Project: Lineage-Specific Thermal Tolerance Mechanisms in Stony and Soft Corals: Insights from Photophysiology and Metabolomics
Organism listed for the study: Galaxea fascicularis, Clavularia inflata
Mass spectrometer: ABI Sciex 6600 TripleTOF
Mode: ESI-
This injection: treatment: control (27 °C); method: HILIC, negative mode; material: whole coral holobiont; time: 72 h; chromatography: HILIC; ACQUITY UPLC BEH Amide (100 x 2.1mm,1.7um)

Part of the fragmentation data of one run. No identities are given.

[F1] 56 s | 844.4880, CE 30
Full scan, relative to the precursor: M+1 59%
major (>15%) | 750.544
minor (<15%) | 301.215,844.496

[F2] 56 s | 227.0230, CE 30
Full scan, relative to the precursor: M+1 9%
major (>15%) | 96.961,227.026
minor (<15%) | 79.959

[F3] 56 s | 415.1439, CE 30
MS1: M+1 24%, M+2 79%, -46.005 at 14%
major (>15%) | 78.919,80.917
minor (<15%) | 294.180

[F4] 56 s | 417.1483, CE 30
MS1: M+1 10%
major (>15%) | 80.917
minor (<15%) | 78.918,227.024,281.258

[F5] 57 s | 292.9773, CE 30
major (>15%) | 78.919
minor (<15%) | 192.064

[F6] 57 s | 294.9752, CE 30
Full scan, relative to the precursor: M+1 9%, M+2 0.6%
major (>15%) | 80.917

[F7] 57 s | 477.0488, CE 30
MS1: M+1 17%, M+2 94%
major (>15%) | 78.919
minor (<15%) | 80.916,227.025,321.107

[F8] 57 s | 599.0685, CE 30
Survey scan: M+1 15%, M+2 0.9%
major (>15%) | 80.917,123.006,248.056,250.076,392.097,572.333
minor (<15%) | 78.920,112.037,204.025,217.050,249.056,250.061,279.052,328.083,375.226,392.136

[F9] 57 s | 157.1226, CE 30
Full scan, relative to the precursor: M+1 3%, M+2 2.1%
major (>15%) | 59.015

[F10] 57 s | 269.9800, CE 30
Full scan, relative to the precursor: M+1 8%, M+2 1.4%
major (>15%) | 80.917

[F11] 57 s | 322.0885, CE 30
major (>15%) | 65.997,75.009,78.919,112.039,144.046,147.047,161.059,172.039,173.042,174.047,175.056,185.044,204.072,223.097,228.048,247.080,251.094,276.073

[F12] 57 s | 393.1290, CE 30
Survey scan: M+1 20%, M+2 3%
major (>15%) | 41.999,84.010,122.024,139.028,166.014,168.066,180.065,323.118
minor (<15%) | 89.025,142.052,143.057,212.057,221.057,230.085,248.973,260.097,274.073,375.288

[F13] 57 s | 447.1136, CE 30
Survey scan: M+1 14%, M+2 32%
major (>15%) | 80.917,231.064,246.077,275.070,276.087,393.123
minor (<15%) | 78.919,174.050,203.033,219.069,246.087,249.076,273.084,291.095,303.104,311.292,321.104,322.080

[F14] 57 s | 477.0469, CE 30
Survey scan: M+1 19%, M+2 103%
major (>15%) | 78.919
minor (<15%) | 80.917,227.024

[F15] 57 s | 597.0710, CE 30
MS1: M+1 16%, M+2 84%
major (>15%) | 78.919,123.010,248.058,392.101,597.073
minor (<15%) | 80.918,112.037,137.027,185.005,202.013,204.024,227.024,250.068,265.116,277.112,301.210

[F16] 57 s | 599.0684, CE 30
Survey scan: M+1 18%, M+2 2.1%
major (>15%) | 80.918,248.056,392.102
minor (<15%) | 78.920,123.007,137.024,202.008,204.030,248.092,250.075,279.038,279.059,302.044,394.110

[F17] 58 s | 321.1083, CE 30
major (>15%) | 65.997,112.040,122.023,140.033,144.046,148.040,156.046,172.041,174.055,175.041,180.068,183.055,203.070,221.081,227.047,230.085,273.090,275.063

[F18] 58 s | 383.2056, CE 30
major (>15%) | 138.058,347.258
minor (<15%) | 61.989,74.020,78.919,80.920,81.033,95.013,97.027,99.079,131.049,137.062,141.095,149.060,165.091,182.044,258.065,365.265

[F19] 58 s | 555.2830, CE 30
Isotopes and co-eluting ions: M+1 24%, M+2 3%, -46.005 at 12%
major (>15%) | 555.285
minor (<15%) | 299.048

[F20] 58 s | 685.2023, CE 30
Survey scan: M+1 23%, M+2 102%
major (>15%) | 561.249,685.204
minor (<15%) | 78.919

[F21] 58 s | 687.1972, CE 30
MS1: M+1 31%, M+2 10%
major (>15%) | 561.249,687.203
minor (<15%) | 80.917,563.249,605.284

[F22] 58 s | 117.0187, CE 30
major (>15%) | 43.020,99.926
minor (<15%) | 41.005,45.036

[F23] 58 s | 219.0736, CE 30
major (>15%) | 41.999,78.918,78.924,80.918,145.033,160.028,173.066

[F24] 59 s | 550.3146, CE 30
major (>15%) | 550.318
minor (<15%) | 78.957,78.966,143.026,152.998,161.043,220.020,253.211,343.216,343.238,360.220,361.225,403.262,421.255,421.277

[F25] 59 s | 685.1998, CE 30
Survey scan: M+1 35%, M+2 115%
major (>15%) | 78.919,561.253,685.203

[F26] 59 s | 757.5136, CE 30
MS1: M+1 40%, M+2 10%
major (>15%) | 757.518
minor (<15%) | 521.277,521.305,561.257,564.334,614.447,685.197

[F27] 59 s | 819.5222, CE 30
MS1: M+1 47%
major (>15%) | 819.530
minor (<15%) | 725.536,745.563,757.510,767.558,785.545,816.919,816.953

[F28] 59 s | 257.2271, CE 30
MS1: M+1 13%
major (>15%) | 80.921,96.961,240.239,240.854,242.857,244.894
minor (<15%) | 78.916,83.053,240.007,241.074,244.908,245.124

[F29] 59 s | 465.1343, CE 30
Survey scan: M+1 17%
major (>15%) | 80.918
minor (<15%) | 78.918,226.071,258.065

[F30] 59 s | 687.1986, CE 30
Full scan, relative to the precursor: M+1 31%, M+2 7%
major (>15%) | 561.252,687.207
minor (<15%) | 80.917,563.252

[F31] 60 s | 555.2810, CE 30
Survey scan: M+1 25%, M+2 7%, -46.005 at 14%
major (>15%) | 555.286
minor (<15%) | 225.006

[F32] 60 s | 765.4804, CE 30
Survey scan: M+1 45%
major (>15%) | 765.486

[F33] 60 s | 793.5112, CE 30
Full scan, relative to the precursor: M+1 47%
major (>15%) | 793.518
minor (<15%) | 765.495,791.004

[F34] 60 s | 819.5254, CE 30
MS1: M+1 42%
major (>15%) | 819.533
minor (<15%) | 725.531,745.541,745.573,793.512

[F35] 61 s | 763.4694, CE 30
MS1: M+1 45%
major (>15%) | 763.470
minor (<15%) | 761.040

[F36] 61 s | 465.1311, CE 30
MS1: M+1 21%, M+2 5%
major (>15%) | 80.917
minor (<15%) | 78.921,112.038,258.063

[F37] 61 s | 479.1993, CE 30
major (>15%) | 78.919,80.917
minor (<15%) | 227.021,291.098

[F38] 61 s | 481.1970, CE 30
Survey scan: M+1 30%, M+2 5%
major (>15%) | 80.916
minor (<15%) | 227.020,245.037,292.115,347.257

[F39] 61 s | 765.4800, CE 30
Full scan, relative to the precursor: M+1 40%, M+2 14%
major (>15%) | 765.484

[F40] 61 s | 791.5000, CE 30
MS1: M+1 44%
major (>15%) | 791.501
minor (<15%) | 717.524,750.562,765.487

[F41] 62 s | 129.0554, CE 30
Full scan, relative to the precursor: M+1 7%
major (>15%) | 41.003

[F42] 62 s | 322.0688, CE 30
major (>15%) | 65.997,75.007,78.919,112.039,131.060,148.041,175.050,196.058,203.068,223.093,251.091,276.072,295.072
minor (<15%) | 80.914,139.036,145.039,161.061,177.038

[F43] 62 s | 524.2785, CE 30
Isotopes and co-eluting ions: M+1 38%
major (>15%) | 143.034,335.221
minor (<15%) | 80.920,137.060,155.068,156.066,161.045,168.071,169.087,250.065,273.219,291.228,317.214,331.260

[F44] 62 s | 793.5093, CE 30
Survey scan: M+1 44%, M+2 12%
major (>15%) | 793.517
minor (<15%) | 657.483

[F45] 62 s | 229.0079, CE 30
major (>15%) | 96.959,98.956,138.971
minor (<15%) | 59.016

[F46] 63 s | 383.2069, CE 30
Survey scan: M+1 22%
major (>15%) | 137.059,347.261
minor (<15%) | 57.035,59.015,69.034,81.035,95.049,97.030,98.037,99.080,107.052,109.028,121.068,139.075,141.092,151.115,175.111,365.272

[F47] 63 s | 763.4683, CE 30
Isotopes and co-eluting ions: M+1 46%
major (>15%) | 763.471

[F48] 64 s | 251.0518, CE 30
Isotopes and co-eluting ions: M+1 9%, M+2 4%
major (>15%) | 61.989

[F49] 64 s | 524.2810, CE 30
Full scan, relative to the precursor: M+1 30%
major (>15%) | 143.036,335.222
minor (<15%) | 97.029,156.064,161.045,169.087,273.218,317.210,331.264,377.246

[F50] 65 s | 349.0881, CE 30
major (>15%) | 61.989

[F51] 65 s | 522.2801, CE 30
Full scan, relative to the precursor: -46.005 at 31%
major (>15%) | 333.206,393.243,522.284
minor (<15%) | 78.958,97.031,143.035,147.116,153.095,155.069,161.045,169.088,170.048,271.203,297.184,315.179,315.196,375.232

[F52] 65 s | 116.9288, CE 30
major (>15%) | 43.019,45.035,99.926
minor (<15%) | 41.004,116.931

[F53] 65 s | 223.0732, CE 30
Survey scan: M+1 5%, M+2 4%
major (>15%) | 41.998,43.017,59.012,61.018,65.998,69.036,97.028,137.060,149.006,166.061,191.974
minor (<15%) | 78.919

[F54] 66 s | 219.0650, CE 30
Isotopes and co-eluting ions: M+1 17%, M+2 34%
major (>15%) | 87.009,132.041,145.035
minor (<15%) | 78.916

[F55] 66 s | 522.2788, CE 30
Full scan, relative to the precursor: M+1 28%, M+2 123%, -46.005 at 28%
major (>15%) | 333.207,393.243,522.284
minor (<15%) | 78.959,97.032,135.119,143.034,152.997,161.042,167.072,169.087,170.039,224.107,271.209,289.221,315.188,375.229,407.260

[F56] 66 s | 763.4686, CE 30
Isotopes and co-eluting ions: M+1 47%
major (>15%) | 763.471

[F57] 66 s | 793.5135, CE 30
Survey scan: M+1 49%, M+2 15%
major (>15%) | 793.519
minor (<15%) | 752.561,763.471

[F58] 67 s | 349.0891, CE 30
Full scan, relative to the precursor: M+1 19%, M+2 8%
major (>15%) | 61.989

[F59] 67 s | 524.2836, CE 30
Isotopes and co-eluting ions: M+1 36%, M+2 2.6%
major (>15%) | 143.035,335.224
minor (<15%) | 155.071,156.068,161.047,169.085,273.221,317.212,331.266,524.285

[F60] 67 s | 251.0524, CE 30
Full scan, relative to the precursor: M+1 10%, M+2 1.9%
major (>15%) | 61.989

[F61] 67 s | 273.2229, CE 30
major (>15%) | 45.036,61.988,108.046,149.050,200.034

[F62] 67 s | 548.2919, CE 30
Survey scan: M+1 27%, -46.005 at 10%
major (>15%) | 548.298
minor (<15%) | 78.961,126.058,143.037,152.994,156.061,156.070,188.122,196.068,359.220,377.224,377.256,401.242,419.236,419.254,419.273,426.248

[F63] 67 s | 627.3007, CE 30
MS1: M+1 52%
major (>15%) | 89.020,117.022,261.057,627.295
minor (<15%) | 45.034

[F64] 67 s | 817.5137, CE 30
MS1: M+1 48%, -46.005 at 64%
major (>15%) | 817.519
minor (<15%) | 743.549

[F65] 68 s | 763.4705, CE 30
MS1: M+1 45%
major (>15%) | 763.469

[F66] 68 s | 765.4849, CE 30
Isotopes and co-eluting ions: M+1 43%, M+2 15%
major (>15%) | 765.485
minor (<15%) | 763.468

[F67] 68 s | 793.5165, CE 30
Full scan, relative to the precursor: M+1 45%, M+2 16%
major (>15%) | 793.517
minor (<15%) | 752.546,765.482

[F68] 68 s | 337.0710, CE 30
major (>15%) | 190.088,319.225
minor (<15%) | 179.143,217.096,275.234

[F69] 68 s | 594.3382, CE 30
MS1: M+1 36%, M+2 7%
major (>15%) | 405.280
minor (<15%) | 112.040,156.064,227.017,228.029,335.220

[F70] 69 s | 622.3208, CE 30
major (>15%) | 112.040,166.048,169.090,196.062,268.066,268.085,335.222,433.310,578.252,578.271
minor (<15%) | 143.030,161.045,222.033

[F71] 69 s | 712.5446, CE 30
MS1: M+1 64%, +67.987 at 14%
major (>15%) | 522.280,523.286,550.486,712.535
minor (<15%) | 179.058,305.086,430.136,532.457,532.470

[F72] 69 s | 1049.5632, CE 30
major (>15%) | 117.021,655.347,1049.574
minor (<15%) | 89.023,116.926,240.049,712.528,727.571,860.589,931.544

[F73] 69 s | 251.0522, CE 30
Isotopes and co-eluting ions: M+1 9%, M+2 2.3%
major (>15%) | 61.989

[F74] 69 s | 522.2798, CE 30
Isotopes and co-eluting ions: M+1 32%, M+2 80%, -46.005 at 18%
major (>15%) | 333.206,393.239,522.284
minor (<15%) | 78.959,97.032,125.099,143.034,152.994,155.073,161.046,169.085,170.044,271.205,294.251,315.190,315.205,375.231,407.251
